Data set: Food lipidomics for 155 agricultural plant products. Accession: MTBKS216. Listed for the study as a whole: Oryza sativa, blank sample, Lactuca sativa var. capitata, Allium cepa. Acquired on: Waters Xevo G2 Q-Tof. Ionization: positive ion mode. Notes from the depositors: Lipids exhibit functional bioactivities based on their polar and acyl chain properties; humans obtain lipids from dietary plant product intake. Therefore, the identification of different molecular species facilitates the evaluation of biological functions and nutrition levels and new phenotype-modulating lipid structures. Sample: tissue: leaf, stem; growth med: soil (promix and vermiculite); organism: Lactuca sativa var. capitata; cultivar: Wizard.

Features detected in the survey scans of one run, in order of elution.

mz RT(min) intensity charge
872.570 8.60 1.1e3 -
830.739 8.60 1.0e3 -
139.122 8.60 7.0e2 -
756.550 8.60 4.0e2 -
784.535 8.60 3.9e2 -
1036.900 8.60 9.3e2 -
190.960 8.60 9.3e2 -
877.771 8.60 4.3e2 -
188.959 8.61 1.0e3 -
851.755 8.61 6.8e2 -
782.550 8.61 4.3e2 -
682.643 8.61 4.2e2 -
673.477 8.61 3.3e2 -
752.740 8.61 3.2e2 -
941.835 8.61 8.4e2 -
620.635 8.61 5.4e2 -
892.781 8.61 4.7e2 -
782.567 8.61 4.4e2 -
693.448 8.61 3.4e2 -
674.594 8.61 3.4e2 -
914.810 8.61 3.0e2 -
147.932 8.62 1.1e3 -
875.764 8.62 6.4e2 -
870.658 8.62 3.3e2 -
850.766 8.62 8.6e2 -
1036.873 8.62 7.2e2 1
713.479 8.62 5.4e2 -
279.162 8.62 4.3e2 -
169.135 8.63 8.1e2 -
717.443 8.63 5.6e2 -
894.529 8.63 4.6e2 -
167.036 8.63 3.5e2 -
395.372 8.63 9.3e2 -
870.678 8.63 6.8e2 -
893.548 8.63 6.2e2 -
1035.893 8.63 6.2e2 -
673.589 8.63 3.7e2 -
199.170 8.63 3.7e2 -
710.681 8.63 3.4e2 -
690.510 8.64 1.4e3 -
905.750 8.64 5.3e2 -
713.493 8.65 7.6e2 -
759.571 8.65 4.4e2 -
1016.873 8.65 4.3e2 -
706.655 8.65 8.5e2 -
896.542 8.65 3.8e2 -
876.799 8.65 3.7e2 -
147.930 8.65 8.4e2 -
941.824 8.65 7.7e2 -
697.482 8.65 6.4e2 -
758.548 8.65 6.1e2 -
943.868 8.65 4.0e2 1
758.592 8.65 3.5e2 -
716.513 8.66 5.6e2 -
943.836 8.66 5.3e2 -
209.083 8.66 3.6e2 -
781.495 8.66 3.2e2 -
927.789 8.66 8.6e2 -
848.731 8.66 7.3e2 -
894.543 8.66 5.7e2 -
706.631 8.66 4.4e2 -
842.774 8.66 4.0e2 -
396.376 8.66 3.5e2 -
906.772 8.66 3.2e2 -
927.828 8.67 6.8e2 -
673.581 8.67 5.6e2 -
828.769 8.67 3.8e2 -
759.547 8.67 3.5e2 -
833.716 8.67 3.4e2 -
712.490 8.67 7.3e2 -
688.487 8.67 7.0e2 -
908.531 8.67 3.1e2 -
780.556 8.68 4.6e2 -
151.125 8.68 4.3e2 -
872.578 8.68 1.2e3 -
927.812 8.68 1.1e3 -
707.628 8.68 7.8e2 -
713.473 8.68 4.4e2 -
597.491 8.68 4.3e2 -
781.561 8.68 4.2e2 -
392.288 8.68 3.8e2 -
802.759 8.69 4.5e2 -
785.537 8.69 4.3e2 -
697.471 8.69 3.7e2 -
863.791 8.69 5.2e2 1
188.964 8.69 4.3e2 -
895.545 8.69 3.4e2 -
582.627 8.69 3.2e2 -
801.744 8.70 1.4e3 -
188.954 8.70 5.7e2 -
841.765 8.70 4.2e2 -
926.817 8.70 1.3e3 -
758.567 8.70 6.5e2 -
784.553 8.70 5.5e2 -
207.160 8.70 3.1e2 -
824.776 8.71 9.2e2 -
908.550 8.71 5.6e2 -
695.463 8.71 4.6e2 -
693.734 8.71 4.4e2 -
704.624 8.72 1.4e3 -
693.705 8.72 1.3e3 1
1247.244 8.72 9.9e2 1
1276.171 8.72 5.8e2 -
782.557 8.72 5.4e2 -
171.141 8.72 3.7e2 -
535.442 8.72 3.4e2 -
690.503 8.73 1.2e3 1
712.491 8.73 1.2e3 -
950.825 8.73 4.8e2 -
710.752 8.73 4.3e2 -
711.741 8.73 3.4e2 -
611.648 8.74 1.4e3 -
593.616 8.74 1.3e3 -
826.774 8.74 6.6e2 -
710.474 8.74 3.6e2 -
1292.193 8.75 1.1e3 -
1021.868 8.75 6.3e2 -
690.513 8.75 1.4e3 -
1291.199 8.75 1.2e3 1
257.225 8.75 6.4e2 -
715.500 8.75 6.3e2 -
929.831 8.75 4.4e2 -
167.034 8.75 4.0e2 -
1020.884 8.75 3.7e2 -
873.569 8.75 3.5e2 -
965.806 8.76 1.1e3 -
582.614 8.76 7.3e2 -
203.184 8.76 5.3e2 -
170.125 8.76 4.9e2 -
874.774 8.76 4.8e2 -
1296.174 8.76 4.4e2 1
760.584 8.76 3.3e2 -
824.759 8.77 1.3e3 -
928.812 8.77 5.0e2 -
191.181 8.77 3.7e2 -
654.616 8.78 1.4e3 1
477.449 8.78 6.0e2 -
928.837 8.78 4.7e2 -
793.750 8.78 4.3e2 -
411.380 8.78 3.8e2 -
392.775 8.78 3.2e2 -
231.214 8.78 3.2e2 -
994.855 8.79 1.5e3 -
927.786 8.79 5.3e2 -
695.457 8.79 4.3e2 -
782.572 8.79 4.3e2 -
695.643 8.79 4.0e2 -
966.823 8.79 3.8e2 -
964.802 8.80 1.2e3 -
1291.179 8.80 4.4e2 -
217.196 8.80 3.6e2 -
851.801 8.81 1.2e3 -
715.510 8.81 1.2e3 -
893.538 8.81 9.8e2 1
654.601 8.81 5.5e2 -
1005.853 8.81 4.9e2 -
695.631 8.81 3.8e2 -
840.597 8.81 3.3e2 -
149.933 8.81 6.8e2 -
688.492 8.81 5.8e2 1
841.581 8.81 4.6e2 -
477.426 8.81 4.2e2 -
1278.335 8.81 3.9e2 -
779.743 8.81 3.4e2 -
692.615 8.81 3.2e2 -
679.611 8.81 1.1e3 1
494.472 8.81 9.8e2 -
1274.176 8.81 9.0e2 -
952.832 8.81 8.1e2 -
954.828 8.81 4.9e2 -
279.161 8.81 4.0e2 -
926.809 8.82 1.4e3 1
891.803 8.82 4.0e2 -
1064.916 8.82 1.1e3 -
188.957 8.82 1.1e3 -
893.807 8.82 5.3e2 -
784.539 8.82 5.2e2 -
776.732 8.82 4.5e2 -
575.503 8.82 3.8e2 -
384.371 8.82 3.7e2 -
149.929 8.83 1.0e3 -
964.816 8.83 7.3e2 -
876.785 8.83 4.2e2 -
967.847 8.83 3.7e2 -
895.547 8.83 3.6e2 -
966.839 8.83 3.4e2 -
965.818 8.83 7.3e2 -
894.805 8.83 7.1e2 -
758.561 8.83 6.5e2 -
1025.883 8.83 5.8e2 -
338.342 8.83 3.8e2 -
780.540 8.83 3.6e2 -
575.492 8.83 3.2e2 -
1063.902 8.84 1.3e3 -
690.619 8.84 8.5e2 -
968.861 8.84 5.0e2 -
139.123 8.84 3.3e2 -
383.368 8.84 1.2e3 -
994.876 8.84 5.9e2 -
705.634 8.84 4.7e2 -
